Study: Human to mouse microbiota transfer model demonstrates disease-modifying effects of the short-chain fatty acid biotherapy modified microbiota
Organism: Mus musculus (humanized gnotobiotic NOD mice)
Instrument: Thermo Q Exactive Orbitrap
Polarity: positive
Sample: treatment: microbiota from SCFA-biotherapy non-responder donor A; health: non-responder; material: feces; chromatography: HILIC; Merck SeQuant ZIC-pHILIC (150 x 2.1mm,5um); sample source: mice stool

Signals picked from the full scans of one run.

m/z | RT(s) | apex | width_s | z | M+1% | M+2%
276.193 | 848 | 3.0e6 | 16 | - | - | -
347.181 | 848 | 2.0e6 | 14 | - | - | -
258.218 | 849 | 1.9e6 | 26 | - | - | -
326.171 | 849 | 1.4e6 | 18 | - | - | -
245.075 | 850 | 5.7e6 | 17 | - | - | -
409.182 | 850 | 1.6e6 | 36 | - | - | -
294.167 | 851 | 3.0e6 | 16 | 1 | 22 | -
353.171 | 852 | 1.6e6 | 16 | - | - | -
428.179 | 852 | 1.1e6 | 10 | - | - | -
215.064 | 853 | 2.0e6 | 15 | - | - | -
426.199 | 853 | 1.5e6 | 21 | - | - | -
379.150 | 853 | 1.4e6 | 14 | - | - | -
130.098 | 854 | 4.2e6 | 85 | - | - | -
193.082 | 854 | 3.4e6 | 17 | - | - | -
210.098 | 854 | 1.1e6 | 24 | - | - | -
150.076 | 855 | 2.9e6 | 29 | - | - | -
321.129 | 855 | 2.1e6 | 19 | - | - | -
343.148 | 855 | 1.9e6 | 33 | - | - | -
241.119 | 855 | 1.4e6 | 18 | - | - | -
219.134 | 855 | 1.1e6 | 20 | - | - | -
271.129 | 856 | 3.0e6 | 20 | - | - | -
394.209 | 856 | 2.0e6 | 16 | - | - | -
318.131 | 857 | 2.9e6 | 44 | 1 | 22 | -
341.170 | 857 | 2.6e6 | 26 | - | - | -
338.145 | 857 | 2.4e6 | 23 | - | - | -
263.124 | 857 | 1.9e6 | 18 | - | - | -
386.193 | 857 | 1.9e6 | 15 | - | - | -
379.183 | 857 | 3.5e6 | 20 | - | - | -
295.114 | 857 | 3.1e6 | 21 | - | - | -
278.150 | 857 | 2.5e6 | 19 | - | - | -
297.108 | 857 | 1.1e6 | 33 | - | - | -
423.225 | 857 | 1.1e6 | 16 | - | - | -
220.025 | 858 | 1.2e6 | 18 | - | - | -
403.135 | 858 | 1.2e6 | 28 | - | - | -
220.082 | 859 | 5.6e6 | 16 | - | - | -
174.088 | 859 | 3.1e6 | 18 | - | - | -
311.160 | 859 | 2.9e6 | 23 | - | - | -
240.108 | 859 | 1.9e6 | 38 | - | - | -
273.108 | 860 | 5.0e6 | 18 | - | - | -
355.162 | 860 | 1.5e6 | 17 | - | - | -
359.193 | 860 | 1.4e6 | 13 | - | - | -
389.168 | 860 | 1.1e6 | 32 | - | - | -
202.072 | 861 | 3.0e6 | 42 | - | - | -
302.171 | 861 | 2.7e6 | 21 | - | - | -
285.157 | 861 | 1.6e6 | 20 | - | - | -
88.039 | 861 | 1.3e6 | 16 | - | - | -
253.110 | 862 | 2.9e6 | 20 | - | - | -
333.165 | 862 | 2.5e6 | 21 | - | - | -
309.138 | 862 | 1.2e6 | 33 | - | - | -
330.104 | 862 | 1.1e6 | 17 | - | - | -
212.054 | 863 | 2.9e6 | 34 | - | - | -
419.213 | 863 | 1.6e6 | 18 | - | - | -
377.192 | 863 | 1.2e6 | 16 | - | - | -
365.183 | 864 | 2.7e6 | 17 | - | - | -
352.187 | 864 | 2.7e6 | 17 | - | - | -
398.205 | 864 | 2.6e6 | 15 | - | - | -
529.299 | 864 | 1.3e6 | 15 | - | - | -
242.065 | 864 | 1.2e6 | 52 | - | - | -
430.183 | 865 | 1.3e6 | 25 | - | - | -
332.161 | 866 | 2.5e6 | 15 | - | - | -
255.098 | 866 | 1.7e6 | 17 | - | - | -
144.066 | 866 | 1.3e6 | 28 | - | - | -
303.155 | 866 | 1.1e6 | 20 | - | - | -
256.093 | 867 | 4.2e6 | 16 | 1 | 17 | -
384.213 | 867 | 4.0e6 | 21 | - | - | -
159.077 | 867 | 2.6e6 | 18 | - | - | -
302.154 | 867 | 2.3e6 | 13 | - | - | -
279.156 | 867 | 2.0e6 | 15 | - | - | -
325.176 | 867 | 2.0e6 | 28 | - | - | -
259.081 | 867 | 1.6e6 | 25 | - | - | -
208.072 | 867 | 4.5e6 | 33 | - | - | -
172.061 | 867 | 1.7e6 | 29 | - | - | -
359.159 | 867 | 1.3e6 | 33 | - | - | -
329.171 | 868 | 4.3e6 | 22 | 1 | 20 | -
429.199 | 868 | 2.2e6 | 24 | - | - | -
110.071 | 868 | 1.6e6 | 19 | - | - | -
432.173 | 868 | 1.5e6 | 33 | - | - | -
466.230 | 868 | 1.5e6 | 20 | - | - | -
324.156 | 869 | 2.5e6 | 14 | - | - | -
157.080 | 869 | 2.3e6 | 15 | - | - | -
371.181 | 869 | 1.7e6 | 27 | - | - | -
204.143 | 869 | 1.3e6 | 22 | - | - | -
356.182 | 870 | 4.5e6 | 15 | 1 | 25 | -
236.186 | 870 | 3.8e6 | 22 | - | - | -
289.139 | 870 | 1.6e6 | 26 | - | - | -
249.145 | 870 | 1.6e6 | 13 | - | - | -
415.195 | 870 | 1.5e6 | 20 | 2 | 46 | -
323.145 | 870 | 1.5e6 | 18 | - | - | -
218.066 | 870 | 1.1e6 | 29 | - | - | -
165.089 | 871 | 2.1e6 | 18 | - | - | -
399.176 | 871 | 1.6e6 | 23 | - | - | -
125.076 | 872 | 4.2e6 | 17 | - | - | -
334.161 | 873 | 5.0e6 | 20 | 1 | 19 | -
266.097 | 873 | 2.4e6 | 18 | - | - | -
355.186 | 873 | 2.0e6 | 15 | - | - | -
367.171 | 873 | 1.5e6 | 28 | - | - | -
228.098 | 874 | 2.2e6 | 15 | - | - | -
468.134 | 874 | 1.4e6 | 21 | - | - | -
428.182 | 874 | 1.2e6 | 32 | - | - | -
322.139 | 875 | 2.2e6 | 15 | - | - | -
364.189 | 875 | 2.0e6 | 19 | - | - | -
272.112 | 876 | 2.5e6 | 27 | - | - | -
343.199 | 876 | 1.9e6 | 11 | - | - | -
319.198 | 876 | 1.7e6 | 18 | - | - | -
421.146 | 876 | 1.4e6 | 19 | - | - | -
242.114 | 876 | 1.1e6 | 13 | - | - | -
178.108 | 877 | 2.7e6 | 13 | - | - | -
344.198 | 877 | 2.1e6 | 57 | - | - | -
244.093 | 877 | 1.8e6 | 15 | - | - | -
166.087 | 877 | 1.5e6 | 18 | - | - | -
425.240 | 877 | 1.5e6 | 45 | - | - | -
337.143 | 877 | 1.4e6 | 14 | - | - | -
292.139 | 877 | 4.7e6 | 16 | - | - | -
317.148 | 877 | 1.7e6 | 31 | - | - | -
431.166 | 877 | 1.5e6 | 24 | - | - | -
448.195 | 877 | 1.1e6 | 19 | - | - | -
427.183 | 878 | 3.8e6 | 33 | - | - | -
318.117 | 878 | 1.6e6 | 14 | - | - | -
345.178 | 878 | 1.1e6 | 28 | - | - | -
204.057 | 879 | 1.4e6 | 27 | - | - | -
452.177 | 879 | 1.1e6 | 25 | - | - | -
216.098 | 880 | 3.2e6 | 34 | - | - | -
164.092 | 880 | 1.6e6 | 34 | - | - | -
203.103 | 881 | 3.8e6 | 18 | 1 | 16 | 23
218.114 | 881 | 3.0e6 | 29 | - | - | -
453.209 | 881 | 2.2e6 | 37 | 1 | 31 | -
398.194 | 882 | 1.6e6 | 13 | - | - | -
373.159 | 883 | 4.0e6 | 15 | - | - | -
246.145 | 883 | 1.5e6 | 21 | - | - | -
194.103 | 883 | 1.4e6 | 19 | - | - | -
257.113 | 883 | 1.1e6 | 17 | - | - | -
298.177 | 885 | 3.4e6 | 36 | - | - | -
354.166 | 885 | 1.3e6 | 15 | - | - | -
145.097 | 886 | 4.3e6 | 17 | - | - | -
529.263 | 886 | 1.5e6 | 26 | - | - | -
411.169 | 886 | 1.2e6 | 19 | - | - | -
396.188 | 886 | 1.1e6 | 19 | - | - | -
271.104 | 887 | 1.7e6 | 20 | - | - | -
355.150 | 887 | 1.2e6 | 19 | - | - | -
374.167 | 887 | 1.2e6 | 22 | - | - | -
94.062 | 888 | 3.9e6 | 15 | - | - | -
315.154 | 888 | 3.4e6 | 43 | - | - | -
360.167 | 888 | 1.2e6 | 26 | - | - | -
206.066 | 888 | 1.1e6 | 38 | - | - | -
193.083 | 888 | 2.4e6 | 17 | - | - | -
282.157 | 888 | 1.8e6 | 16 | - | - | -
323.161 | 888 | 1.2e6 | 22 | - | - | -
380.156 | 889 | 1.9e6 | 21 | - | - | -
204.124 | 889 | 1.5e6 | 21 | - | - | -
314.136 | 889 | 1.4e6 | 16 | 1 | 32 | -
331.126 | 890 | 4.4e6 | 17 | 1 | 19 | -
414.139 | 890 | 1.4e6 | 30 | - | - | -
285.123 | 890 | 1.3e6 | 60 | - | - | -
274.140 | 891 | 5.3e6 | 28 | - | - | -
228.108 | 891 | 2.0e6 | 13 | - | - | -
586.283 | 891 | 1.7e6 | 15 | - | - | -
319.149 | 892 | 1.6e6 | 13 | - | - | -
400.209 | 892 | 1.4e6 | 23 | - | - | -
294.147 | 892 | 1.4e6 | 26 | - | - | -
226.082 | 892 | 1.3e6 | 16 | - | - | -
154.075 | 893 | 4.0e6 | 16 | - | - | -
259.140 | 893 | 3.9e6 | 20 | - | - | -
324.156 | 893 | 2.7e6 | 13 | - | - | -
331.198 | 893 | 1.4e6 | 16 | - | - | -
170.043 | 893 | 1.4e6 | 15 | - | - | -
206.103 | 894 | 5.0e6 | 17 | - | - | -
102.055 | 894 | 3.3e6 | 41 | - | - | -
316.187 | 894 | 2.7e6 | 17 | 1 | 17 | -
310.114 | 894 | 1.9e6 | 25 | - | - | -
292.086 | 894 | 1.6e6 | 15 | - | - | -
282.108 | 895 | 4.4e6 | 22 | - | - | -
337.161 | 895 | 3.6e6 | 21 | - | - | -
367.223 | 895 | 3.4e6 | 16 | 1 | 38 | -
308.065 | 895 | 2.7e6 | 16 | - | - | -
186.088 | 895 | 1.6e6 | 20 | - | - | -
358.209 | 895 | 1.4e6 | 16 | - | - | -
303.068 | 895 | 1.4e6 | 16 | - | - | -
132.102 | 895 | 1.1e6 | 15 | - | - | -
302.171 | 897 | 2.8e6 | 15 | - | - | -
351.176 | 897 | 2.5e6 | 18 | - | - | -
232.130 | 897 | 2.4e6 | 29 | - | - | -
302.147 | 897 | 2.0e6 | 14 | - | - | -
201.088 | 897 | 1.1e6 | 15 | - | - | -
432.247 | 898 | 1.4e6 | 37 | - | - | -
131.053 | 898 | 3.5e6 | 20 | - | - | -
280.140 | 898 | 2.4e6 | 35 | - | - | -
349.212 | 898 | 2.0e6 | 16 | - | - | -
391.183 | 898 | 1.8e6 | 21 | - | - | -
148.073 | 898 | 1.5e6 | 16 | - | - | -
393.187 | 898 | 1.5e6 | 20 | - | - | -
228.051 | 898 | 1.3e6 | 17 | - | - | -
405.160 | 898 | 1.2e6 | 18 | - | - | -
434.214 | 899 | 4.4e6 | 22 | 1 | 28 | -
160.108 | 899 | 3.8e6 | 15 | - | - | -
136.064 | 899 | 3.6e6 | 16 | - | - | -
289.188 | 899 | 2.3e6 | 15 | - | - | -
190.119 | 899 | 2.2e6 | 16 | - | - | -
382.171 | 899 | 1.9e6 | 17 | - | - | -
204.135 | 899 | 1.4e6 | 16 | - | - | -
225.059 | 899 | 1.4e6 | 17 | - | - | -
112.051 | 899 | 1.4e6 | 15 | - | - | -
244.166 | 900 | 2.3e6 | 24 | - | - | -
268.104 | 900 | 2.3e6 | 26 | - | - | -
369.214 | 900 | 1.8e6 | 12 | - | - | -
142.050 | 900 | 1.7e6 | 22 | - | - | -
292.060 | 900 | 1.4e6 | 17 | - | - | -
373.173 | 901 | 2.1e6 | 24 | - | - | -
176.056 | 901 | 2.0e6 | 18 | - | - | -
283.129 | 901 | 1.6e6 | 15 | - | - | -
466.230 | 901 | 1.5e6 | 13 | - | - | -
293.135 | 901 | 1.3e6 | 23 | - | - | -
136.590 | 901 | 1.3e6 | 28 | - | - | -
274.160 | 901 | 1.2e6 | 33 | - | - | -
404.155 | 902 | 3.9e6 | 17 | - | - | -
375.189 | 902 | 2.2e6 | 19 | - | - | -
361.173 | 902 | 1.7e6 | 26 | - | - | -
403.183 | 902 | 1.4e6 | 38 | - | - | -
172.108 | 902 | 1.2e6 | 15 | - | - | -
169.059 | 903 | 2.0e6 | 13 | - | - | -
242.066 | 903 | 1.7e6 | 19 | - | - | -
332.182 | 903 | 1.6e6 | 11 | - | - | -
432.210 | 903 | 1.4e6 | 17 | - | - | -
401.192 | 904 | 1.5e6 | 11 | - | - | -
316.163 | 904 | 1.2e6 | 21 | - | - | -
206.045 | 905 | 5.5e6 | 19 | - | - | -
245.114 | 905 | 4.9e6 | 21 | - | - | -
292.139 | 905 | 3.1e6 | 14 | - | - | -
288.121 | 905 | 3.0e6 | 22 | 1 | 18 | -
257.122 | 905 | 1.2e6 | 16 | - | - | -
264.048 | 906 | 1.8e6 | 16 | - | - | -
172.061 | 907 | 4.3e6 | 17 | - | - | -
262.140 | 907 | 3.8e6 | 13 | - | - | -
285.144 | 907 | 2.8e6 | 14 | - | - | -
272.172 | 907 | 1.9e6 | 20 | - | - | -
359.181 | 907 | 1.6e6 | 20 | - | - | -
319.163 | 907 | 1.3e6 | 16 | - | - | -
264.108 | 908 | 5.1e6 | 13 | - | - | -
235.093 | 908 | 2.9e6 | 16 | - | - | -
231.109 | 908 | 2.8e6 | 17 | - | - | -
272.134 | 908 | 2.4e6 | 13 | - | - | -
398.201 | 908 | 1.3e6 | 22 | - | - | -
533.294 | 908 | 1.2e6 | 17 | - | - | -
256.622 | 908 | 1.2e6 | 16 | - | - | -
288.156 | 908 | 1.1e6 | 19 | - | - | -
458.266 | 908 | 3.0e6 | 45 | - | - | -
296.135 | 908 | 1.8e6 | 14 | - | - | -
359.157 | 908 | 1.5e6 | 11 | - | - | -
303.178 | 908 | 1.4e6 | 17 | - | - | -
315.203 | 908 | 1.2e6 | 15 | - | - | -
333.165 | 908 | 1.2e6 | 13 | - | - | -
296.161 | 908 | 1.2e6 | 26 | - | - | -
250.082 | 909 | 1.5e6 | 10 | - | - | -
415.183 | 909 | 1.2e6 | 17 | - | - | -
311.161 | 911 | 2.6e6 | 21 | - | - | -
342.125 | 912 | 5.0e6 | 15 | 1 | 16 | -
358.101 | 912 | 2.5e6 | 15 | - | - | -
301.649 | 912 | 2.5e6 | 15 | - | - | -
313.140 | 912 | 1.7e6 | 38 | - | - | -
286.128 | 912 | 1.7e6 | 26 | - | - | -
249.108 | 912 | 1.6e6 | 21 | - | - | -
403.135 | 912 | 1.5e6 | 32 | - | - | -
371.229 | 913 | 3.4e6 | 15 | - | - | -
335.064 | 913 | 2.5e6 | 16 | - | - | -
116.034 | 913 | 1.5e6 | 17 | - | - | -
379.187 | 913 | 1.5e6 | 15 | - | - | -
384.150 | 914 | 1.9e6 | 42 | - | - | -
139.056 | 914 | 1.6e6 | 15 | - | - | -
259.093 | 914 | 1.2e6 | 28 | - | - | -
345.179 | 914 | 1.1e6 | 13 | - | - | -
376.184 | 916 | 3.3e6 | 15 | - | - | -
291.155 | 916 | 3.1e6 | 15 | - | - | -
245.206 | 916 | 2.5e6 | 20 | - | - | -
387.176 | 916 | 1.9e6 | 20 | - | - | -
437.225 | 916 | 1.3e6 | 8 | - | - | -
347.193 | 916 | 1.3e6 | 13 | - | - | -
331.125 | 918 | 5.2e6 | 17 | 1 | 17 | -
134.081 | 918 | 4.1e6 | 17 | - | - | -
254.150 | 918 | 1.5e6 | 33 | - | - | -
501.229 | 918 | 1.4e6 | 14 | - | - | -
266.087 | 919 | 1.7e6 | 20 | - | - | -
307.150 | 919 | 4.1e6 | 18 | - | - | -
219.098 | 919 | 3.2e6 | 33 | - | - | -
130.159 | 919 | 2.3e6 | 27 | - | - | -
174.088 | 919 | 2.1e6 | 28 | - | - | -
570.423 | 919 | 1.2e6 | 14 | - | - | -
279.134 | 919 | 1.1e6 | 22 | - | - | -
330.139 | 919 | 1.1e6 | 50 | - | - | -
119.084 | 921 | 3.6e6 | 13 | - | - | -
176.087 | 921 | 2.5e6 | 14 | - | - | -
340.172 | 921 | 2.3e6 | 14 | - | - | -
178.108 | 921 | 2.2e6 | 16 | - | - | -
386.204 | 921 | 2.0e6 | 17 | - | - | -
374.144 | 921 | 1.7e6 | 20 | - | - | -
424.218 | 921 | 1.2e6 | 20 | - | - | -
275.136 | 922 | 1.8e6 | 24 | - | - | -
399.177 | 922 | 1.5e6 | 39 | - | - | -
285.157 | 922 | 1.3e6 | 18 | - | - | -
344.255 | 922 | 1.2e6 | 18 | - | - | -
223.093 | 923 | 3.8e6 | 20 | - | - | -
331.149 | 923 | 3.0e6 | 26 | - | - | -
118.054 | 923 | 2.0e6 | 13 | - | - | -
232.045 | 923 | 1.7e6 | 15 | - | - | -
118.095 | 924 | 5.8e6 | 17 | - | - | -
118.093 | 924 | 4.8e6 | 16 | - | - | -
118.103 | 924 | 4.3e6 | 11 | - | - | -
118.098 | 924 | 4.3e6 | 9 | - | - | -
301.139 | 924 | 3.5e6 | 14 | - | - | -
120.090 | 924 | 3.5e6 | 16 | - | - | -
118.118 | 924 | 1.6e6 | 16 | - | - | -
460.203 | 924 | 1.3e6 | 23 | - | - | -
118.078 | 925 | 5.4e6 | 11 | - | - | -
86.060 | 925 | 3.6e6 | 15 | - | - | -
295.166 | 925 | 1.6e6 | 21 | - | - | -
245.075 | 925 | 1.2e6 | 24 | - | - | -
481.215 | 925 | 1.1e6 | 23 | - | - | -
139.068 | 925 | 1.1e6 | 14 | - | - | -
373.160 | 926 | 4.5e6 | 16 | - | - | -
177.100 | 926 | 2.6e6 | 15 | - | - | -
128.071 | 926 | 1.6e6 | 39 | - | - | -
226.038 | 926 | 1.2e6 | 13 | - | - | -
233.125 | 926 | 1.2e6 | 13 | - | - | -
176.119 | 927 | 2.7e6 | 10 | - | - | -
247.166 | 927 | 1.3e6 | 26 | - | - | -
212.122 | 928 | 5.8e6 | 14 | 2 | 22 | -
234.134 | 928 | 5.3e6 | 33 | 1 | 10 | -
203.114 | 928 | 4.8e6 | 16 | - | - | -
329.193 | 928 | 1.8e6 | 21 | - | - | -
572.312 | 929 | 4.7e6 | 24 | - | - | -
276.166 | 929 | 4.1e6 | 19 | - | - | -
352.160 | 929 | 3.9e6 | 32 | - | - | -
148.097 | 929 | 3.5e6 | 15 | - | - | -
126.022 | 929 | 2.7e6 | 17 | - | - | -
310.177 | 929 | 2.5e6 | 26 | - | - | -
261.049 | 929 | 1.5e6 | 22 | - | - | -
245.186 | 929 | 1.4e6 | 16 | - | - | -
419.209 | 929 | 1.2e6 | 14 | - | - | -
314.656 | 929 | 2.0e6 | 14 | - | - | -
216.064 | 929 | 2.0e6 | 15 | - | - | -
248.059 | 929 | 1.4e6 | 20 | - | - | -
147.085 | 929 | 1.2e6 | 16 | - | - | -
277.140 | 930 | 5.2e6 | 17 | - | - | -
262.104 | 930 | 4.0e6 | 22 | 1 | 11 | -
318.131 | 930 | 3.0e6 | 64 | - | - | -
495.288 | 930 | 2.2e6 | 68 | - | - | -
346.169 | 930 | 1.7e6 | 13 | - | - | -
371.145 | 930 | 1.2e6 | 15 | - | - | -
184.074 | 931 | 4.4e6 | 38 | - | - | -
327.155 | 931 | 2.8e6 | 23 | - | - | -
263.124 | 931 | 2.0e6 | 15 | - | - | -
224.067 | 931 | 1.2e6 | 17 | - | - | -
145.050 | 931 | 1.2e6 | 32 | - | - | -
447.209 | 932 | 3.3e6 | 25 | - | - | -
321.129 | 932 | 2.9e6 | 13 | 1 | 19 | -
469.203 | 932 | 2.1e6 | 16 | - | - | -
254.070 | 932 | 1.3e6 | 16 | - | - | -
508.220 | 932 | 1.2e6 | 8 | - | - | -
245.150 | 932 | 1.2e6 | 15 | - | - | -
416.215 | 933 | 3.3e6 | 58 | - | - | -
163.060 | 933 | 2.6e6 | 41 | - | - | -
332.194 | 933 | 1.5e6 | 10 | - | - | -
362.145 | 933 | 1.3e6 | 8 | - | - | -
302.135 | 933 | 1.2e6 | 39 | - | - | -
205.119 | 934 | 1.8e6 | 21 | - | - | -
422.107 | 934 | 1.2e6 | 15 | - | - | -
287.123 | 934 | 1.1e6 | 19 | - | - | -
248.161 | 935 | 2.7e6 | 13 | - | - | -
162.088 | 935 | 2.0e6 | 15 | - | - | -
288.120 | 935 | 1.7e6 | 14 | - | - | -
400.208 | 935 | 1.5e6 | 31 | - | - | -
285.145 | 936 | 4.1e6 | 13 | 1 | 18 | -
368.194 | 936 | 2.2e6 | 15 | - | - | -
272.160 | 936 | 2.0e6 | 15 | - | - | -
452.215 | 936 | 1.8e6 | 14 | - | - | -
318.167 | 936 | 1.2e6 | 16 | - | - | -
572.814 | 937 | 2.6e6 | 24 | - | - | -
268.129 | 937 | 2.1e6 | 33 | - | - | -
342.140 | 938 | 2.4e6 | 32 | - | - | -
241.119 | 938 | 2.3e6 | 17 | - | - | -
365.106 | 938 | 2.1e6 | 46 | - | - | -
184.028 | 938 | 1.9e6 | 14 | - | - | -
238.093 | 938 | 1.9e6 | 22 | - | - | -
359.143 | 938 | 1.1e6 | 11 | - | - | -
259.141 | 939 | 5.4e6 | 16 | 1 | 9 | -
435.191 | 939 | 5.4e6 | 28 | - | - | -
248.113 | 939 | 3.2e6 | 18 | 1 | 10 | -
436.184 | 939 | 2.3e6 | 25 | - | - | -
299.160 | 939 | 2.3e6 | 15 | - | - | -
401.192 | 939 | 1.4e6 | 18 | 1 | 43 | -
418.231 | 939 | 1.2e6 | 28 | - | - | -
150.076 | 940 | 5.6e6 | 16 | - | - | -
319.148 | 940 | 2.9e6 | 21 | - | - | -
375.117 | 940 | 2.2e6 | 14 | - | - | -
279.048 | 940 | 1.3e6 | 18 | - | - | -
333.178 | 940 | 1.3e6 | 28 | - | - | -
323.145 | 940 | 5.6e6 | 31 | - | - | -
397.234 | 940 | 1.4e6 | 13 | - | - | -
340.188 | 941 | 2.2e6 | 18 | - | - | -
316.187 | 941 | 2.1e6 | 15 | 1 | 23 | -
284.172 | 941 | 1.2e6 | 11 | - | - | -
231.098 | 942 | 5.0e6 | 14 | 1 | 12 | -
